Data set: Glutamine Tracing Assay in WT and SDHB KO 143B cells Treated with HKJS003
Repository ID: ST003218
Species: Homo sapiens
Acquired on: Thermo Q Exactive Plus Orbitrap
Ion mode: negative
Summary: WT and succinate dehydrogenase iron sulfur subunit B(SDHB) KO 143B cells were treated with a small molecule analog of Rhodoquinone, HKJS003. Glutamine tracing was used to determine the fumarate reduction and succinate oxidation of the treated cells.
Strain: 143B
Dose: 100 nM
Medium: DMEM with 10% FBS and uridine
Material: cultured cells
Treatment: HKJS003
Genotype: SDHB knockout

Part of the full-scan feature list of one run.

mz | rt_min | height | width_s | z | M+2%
97.110 | 8.67 | 8.7e4 | 14 | - | -
137.986 | 8.67 | 7.5e4 | 10 | - | -
251.105 | 8.67 | 7.4e4 | 3 | - | -
366.043 | 8.67 | 6.2e4 | 6 | - | -
231.100 | 8.67 | 5.7e4 | 7 | - | -
382.101 | 8.67 | 5.0e4 | 6 | - | -
253.121 | 8.67 | 4.9e4 | 4 | - | -
361.997 | 8.67 | 4.3e4 | 7 | - | -
250.988 | 8.67 | 6.2e4 | 6 | - | -
134.057 | 8.69 | 1.8e5 | 11 | - | -
110.984 | 8.69 | 1.5e5 | 8 | - | -
168.027 | 8.69 | 1.4e5 | 14 | - | -
348.094 | 8.69 | 1.0e5 | 10 | - | -
294.080 | 8.69 | 7.5e4 | 13 | - | -
254.078 | 8.69 | 6.6e4 | 14 | - | -
548.132 | 8.69 | 6.5e4 | 9 | - | -
534.135 | 8.69 | 4.7e4 | 6 | - | -
521.133 | 8.70 | 1.6e5 | 7 | 1 | -
361.047 | 8.70 | 8.0e4 | 10 | - | -
543.116 | 8.70 | 4.6e4 | 10 | - | -
75.020 | 8.71 | 3.4e5 | 11 | - | -
321.095 | 8.71 | 2.6e5 | 10 | - | -
105.059 | 8.71 | 1.9e5 | 8 | - | -
527.147 | 8.71 | 1.2e5 | 7 | 1 | -
388.101 | 8.71 | 1.1e5 | 7 | - | -
91.039 | 8.71 | 1.0e5 | 21 | - | -
115.015 | 8.71 | 8.1e4 | 7 | - | -
307.114 | 8.71 | 6.1e4 | 11 | - | -
304.130 | 8.71 | 6.1e4 | 7 | - | -
241.181 | 8.71 | 5.7e4 | 4 | - | -
347.097 | 8.71 | 5.4e4 | 8 | - | -
251.985 | 8.71 | 5.1e4 | 4 | - | -
367.013 | 8.71 | 4.6e4 | 11 | - | -
337.069 | 8.71 | 4.5e4 | 4 | - | -
360.050 | 8.72 | 6.2e4 | 10 | - | -
359.053 | 8.72 | 4.5e4 | 10 | - | -
156.029 | 8.74 | 2.1e5 | 11 | - | -
169.024 | 8.74 | 8.6e4 | 10 | - | -
136.064 | 8.74 | 8.1e4 | 8 | - | -
389.098 | 8.74 | 8.1e4 | 7 | - | -
